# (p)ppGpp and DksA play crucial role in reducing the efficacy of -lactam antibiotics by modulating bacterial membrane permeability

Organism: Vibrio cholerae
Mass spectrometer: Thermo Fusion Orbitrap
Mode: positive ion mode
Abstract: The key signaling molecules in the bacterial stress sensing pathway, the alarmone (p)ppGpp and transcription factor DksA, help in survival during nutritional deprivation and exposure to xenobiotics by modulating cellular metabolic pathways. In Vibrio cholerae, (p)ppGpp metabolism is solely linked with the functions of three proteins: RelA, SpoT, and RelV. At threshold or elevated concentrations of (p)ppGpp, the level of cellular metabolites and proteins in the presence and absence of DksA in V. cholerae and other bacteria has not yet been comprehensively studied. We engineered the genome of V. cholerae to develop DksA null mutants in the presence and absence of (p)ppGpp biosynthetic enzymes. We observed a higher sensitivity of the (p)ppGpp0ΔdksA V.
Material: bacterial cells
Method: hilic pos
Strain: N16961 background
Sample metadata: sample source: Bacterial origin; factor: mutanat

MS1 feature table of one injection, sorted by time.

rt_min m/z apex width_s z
6.56 444.4048 5.0e3 18 -
6.59 196.8779 7.1e4 34 -
6.59 164.1281 5.3e4 9 -
6.59 214.8499 2.9e4 43 -
6.59 368.7875 1.9e4 27 -
6.59 288.7819 1.6e4 34 -
6.59 422.7173 1.4e4 28 -
6.59 386.7590 1.0e4 25 -
6.59 316.8369 9.3e3 30 -
6.59 252.1806 7.2e3 37 -
6.59 496.6499 6.9e3 28 -
6.59 306.3004 6.2e3 53 -
6.59 466.6994 6.0e3 21 -
6.59 498.6473 5.8e3 30 -
6.59 558.6500 5.6e3 14 -
6.59 352.8135 5.5e3 20 -
6.59 386.7408 5.4e3 18 -
6.59 142.0350 5.0e3 12 -
6.62 186.1601 5.1e4 11 -
6.62 215.2230 4.3e4 39 1
6.62 270.8104 2.3e4 32 -
6.62 332.8108 2.2e4 35 -
6.62 252.1887 1.3e4 296 -
6.62 370.7850 1.1e4 21 -
6.62 542.6763 9.6e3 11 -
6.62 438.8971 9.2e3 30 -
6.62 142.9481 8.7e3 34 -
6.62 480.6758 8.1e3 30 -
6.62 482.6733 7.9e3 23 -
6.65 108.0557 1.3e4 41 -
6.65 324.7584 9.1e3 28 -
6.65 408.7408 8.9e3 32 -
6.65 446.2386 5.5e3 23 -
6.68 487.1659 7.2e4 9 -
6.68 325.1130 5.9e4 9 1
6.68 505.1763 5.5e4 7 -
6.68 679.0652 5.2e4 9 -
6.68 88.0758 4.2e4 39 -
6.68 617.0651 4.1e4 9 1
6.68 235.1540 2.3e4 338 -
6.68 601.0910 1.8e4 7 -
6.68 127.1231 1.2e4 41 -
6.68 690.9973 1.1e4 7 -
6.68 146.1652 1.1e4 44 -
6.68 603.0878 7.3e3 7 -
6.68 161.1285 7.2e3 9 -
6.68 677.0204 7.2e3 7 -
6.68 170.0965 5.6e3 34 -
6.68 684.2032 5.3e3 28 -
6.68 171.1380 5.0e3 30 -
6.71 168.1496 2.7e4 12 -
6.71 663.0914 2.3e4 7 -
6.71 210.1700 2.1e4 60 -
6.71 132.1150 1.5e4 7 -
6.71 520.1874 1.1e4 7 -
6.71 153.1274 6.3e3 32 -
6.71 452.3219 6.0e3 46 -
6.74 273.2424 2.3e4 301 1
6.74 79.0214 1.0e4 64 -
6.74 354.2851 8.5e3 55 -
6.74 81.0530 8.2e3 55 -
6.74 444.6994 6.8e3 28 -
6.74 195.1228 6.6e3 28 -
6.74 98.9755 5.9e3 32 -
6.74 309.2467 5.0e3 23 -
6.77 100.0758 6.1e4 9 -
6.77 247.2268 1.4e4 66 -
6.77 198.8760 1.3e4 30 -
6.77 420.6729 9.7e3 25 -
6.77 308.7844 9.5e3 28 -
6.77 145.1085 9.3e3 7 -
6.77 122.0714 9.1e3 7 -
6.77 227.2231 8.0e3 51 -
6.77 292.2200 8.0e3 53 -
6.77 129.1387 7.7e3 28 -
6.77 570.9168 7.4e3 12 -
6.77 546.9169 7.2e3 16 -
6.77 587.9434 7.1e3 14 -
6.77 213.2074 5.7e3 30 -
6.77 392.7670 5.5e3 23 -
6.77 290.2772 5.0e3 30 -
6.80 180.9040 1.7e4 32 -
6.80 360.7170 1.5e4 30 -
6.80 297.2173 1.3e4 30 -
6.80 306.7872 1.1e4 28 -
6.80 280.1625 1.1e4 62 -
6.80 292.7925 1.0e4 20 -
6.80 320.2877 9.9e3 50 -
6.80 322.7611 9.6e3 28 -
6.80 130.0976 9.4e3 48 -
6.80 104.9924 7.6e3 35 -
6.80 334.7903 7.5e3 18 -
6.80 330.7664 7.0e3 25 -
6.80 520.6294 6.2e3 27 -
6.80 134.0635 5.8e3 28 -
6.83 103.0755 5.5e4 140 -
6.83 419.3157 5.2e4 108 -
6.83 293.2880 3.6e4 128 -
6.83 139.1118 2.8e4 303 -
6.83 149.0234 2.2e4 137 -
6.83 344.7431 1.8e4 28 -
6.83 136.0216 1.6e4 64 -
6.83 304.2482 1.6e4 73 -
6.83 346.7404 1.5e4 30 -
6.83 391.2844 1.5e4 71 -
6.83 362.7144 1.4e4 28 -
6.83 272.8079 1.2e4 30 -
6.83 254.8365 1.1e4 28 -
6.83 287.2217 1.1e4 120 -
6.83 390.7694 1.1e4 30 -
6.83 109.0761 9.0e3 69 -
6.83 418.6757 8.3e3 23 -
6.83 328.7692 7.8e3 23 -
6.83 283.2245 7.4e3 51 -
6.83 302.7506 6.3e3 16 -
6.83 338.6881 6.1e3 14 -
6.83 98.0714 5.9e3 34 -
6.83 546.6532 5.8e3 18 -
6.83 327.0082 5.3e3 34 -
6.83 122.0894 5.1e3 37 -
6.83 386.6938 5.0e3 14 -
6.86 286.7844 2.9e4 35 -
6.86 215.1754 2.5e4 7 -
6.86 237.0903 1.9e4 7 -
6.86 308.7665 1.7e4 25 -
6.86 96.9219 1.3e4 28 -
6.86 445.1201 1.3e4 65 -
6.86 360.9783 1.2e4 53 -
6.86 107.0704 1.1e4 103 -
6.86 436.6470 1.1e4 20 -
6.86 336.6906 9.7e3 18 -
6.86 264.2534 8.6e3 99 2
6.86 282.2216 8.0e3 41 -
6.86 337.3143 7.4e3 46 -
6.86 215.1254 7.2e3 46 -
6.86 274.8264 6.8e3 18 -
6.86 434.6497 6.5e3 27 -
6.86 620.5861 6.3e3 9 -
6.86 99.1169 6.2e3 50 -
6.86 111.1169 6.0e3 18 -
6.86 187.1264 5.7e3 39 -
6.86 235.1904 5.5e3 11 -
6.86 556.6062 5.0e3 23 -
6.89 113.1074 2.5e4 260 -
6.89 262.7581 1.1e4 20 -
6.89 169.1336 1.1e4 199 -
6.89 71.0857 1.0e4 117 -
6.89 323.2987 5.8e3 28 -
6.89 427.3782 5.2e3 11 -
6.89 218.8599 5.0e3 14 -
6.92 128.0707 6.4e4 9 -
6.92 689.2112 4.5e4 7 1
6.92 779.1176 3.0e4 7 -
6.92 464.1431 2.7e4 50 1
6.92 229.0585 2.4e4 7 -
6.92 763.1437 1.7e4 7 -
6.92 129.1023 1.5e4 11 -
6.92 234.8339 1.4e4 32 -
6.92 267.0144 1.4e4 7 -
6.92 259.2268 1.3e4 216 -
6.92 131.0816 1.0e4 51 -
6.92 137.1325 9.2e3 62 -
6.92 205.0859 8.4e3 48 -
6.92 564.9273 7.0e3 16 -
6.92 304.9703 7.0e3 7 -
6.92 125.0710 6.3e3 20 -
6.95 85.1013 1.8e4 147 -
6.95 420.3191 1.4e4 104 -
6.95 297.2398 1.3e4 41 -
6.95 144.9275 1.3e4 27 -
6.95 310.7639 1.2e4 25 -
6.95 226.8208 1.0e4 18 -
6.95 382.6989 1.0e4 21 -
6.95 293.1748 8.5e3 50 -
6.95 199.2056 8.0e3 46 -
6.95 246.7841 7.5e3 21 -
6.95 320.7167 7.4e3 14 -
6.95 300.7534 6.7e3 16 -
6.95 139.9147 6.1e3 21 -
6.95 368.7224 6.1e3 21 -
6.95 257.2475 5.8e3 46 -
6.95 188.8254 5.7e3 14 -
6.95 255.2431 5.6e3 23 -
6.95 309.2273 5.5e3 37 -
6.95 173.0921 5.3e3 12 -
6.95 294.7899 5.1e3 21 -
6.98 463.1458 3.6e4 46 -
6.98 279.2723 3.4e4 151 -
6.98 199.1693 1.2e4 27 -
6.98 136.1050 9.9e3 55 -
6.98 384.6964 9.6e3 27 -
6.98 186.8283 9.5e3 20 -
6.98 139.1482 9.3e3 64 -
6.98 364.7329 7.9e3 28 -
6.98 228.8180 7.4e3 23 -
6.98 366.7308 6.0e3 21 -
6.98 276.1959 5.4e3 21 -
7.00 163.1329 4.2e4 90 -
7.00 324.7404 3.3e4 11 -
7.00 242.7948 1.6e4 25 -
